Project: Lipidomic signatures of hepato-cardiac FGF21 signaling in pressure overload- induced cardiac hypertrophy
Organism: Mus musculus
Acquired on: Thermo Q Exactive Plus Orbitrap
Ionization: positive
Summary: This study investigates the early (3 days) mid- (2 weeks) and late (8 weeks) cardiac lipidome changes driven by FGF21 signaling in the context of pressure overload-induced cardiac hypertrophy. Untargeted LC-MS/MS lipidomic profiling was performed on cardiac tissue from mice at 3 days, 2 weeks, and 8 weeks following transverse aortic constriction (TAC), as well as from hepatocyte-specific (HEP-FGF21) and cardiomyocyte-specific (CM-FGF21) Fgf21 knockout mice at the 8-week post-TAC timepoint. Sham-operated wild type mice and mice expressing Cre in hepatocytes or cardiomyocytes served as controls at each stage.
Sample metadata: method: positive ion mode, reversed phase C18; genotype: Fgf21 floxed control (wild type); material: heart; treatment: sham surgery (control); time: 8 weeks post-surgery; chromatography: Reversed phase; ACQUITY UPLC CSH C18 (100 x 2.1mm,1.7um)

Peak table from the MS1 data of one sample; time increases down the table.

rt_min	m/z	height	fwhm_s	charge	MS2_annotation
18.99	304.2382	2.2e6	19	-
18.99	281.1971	2.2e6	261	-
18.99	305.2698	2.2e6	10	-
18.99	321.2761	2.1e6	31	-
18.99	346.2601	2.1e6	15	-
18.99	219.1605	2.0e6	125	-
18.99	232.1446	2.0e6	15	-
18.99	289.2022	2.0e6	19	-
18.99	216.1497	2.0e6	19	-
18.99	204.1385	1.9e6	14	-
18.99	270.1964	1.9e6	12	-
18.99	316.2383	1.9e6	17	-
18.99	269.1971	1.9e6	25	-
18.99	317.2336	1.8e6	21	-
18.99	298.2276	1.8e6	7	-
18.99	279.2541	1.8e6	10	-
18.99	214.1914	1.8e6	14	-
18.99	295.2491	1.7e6	14	-
18.99	250.1550	1.7e6	35	-
18.99	361.3074	1.7e6	10	-
18.99	319.2492	1.6e6	88	-
18.99	282.2174	1.6e6	37	-
18.99	198.1239	1.5e6	16	-
18.99	254.1498	1.5e6	21	-
18.99	180.1133	1.5e6	23	-
18.99	228.1344	1.4e6	15	-
18.99	273.1961	1.4e6	14	-
18.99	236.1396	1.3e6	39	-
18.99	332.2332	1.2e6	10	-
19.02	246.1965	5.7e7	12	1
19.02	276.2070	5.0e7	14	1
19.02	228.1707	4.2e7	15	1	C11H22N3O2+
19.02	237.1710	4.1e7	15	1
19.02	194.1654	3.9e7	17	1	C11H20N3+
19.02	241.2022	3.3e7	14	1
19.02	232.1809	3.1e7	12	1
19.02	277.2386	3.0e7	10	1
19.02	263.2230	2.2e7	12	1
19.02	249.2074	2.1e7	14	1
19.02	260.2121	2.0e7	12	1
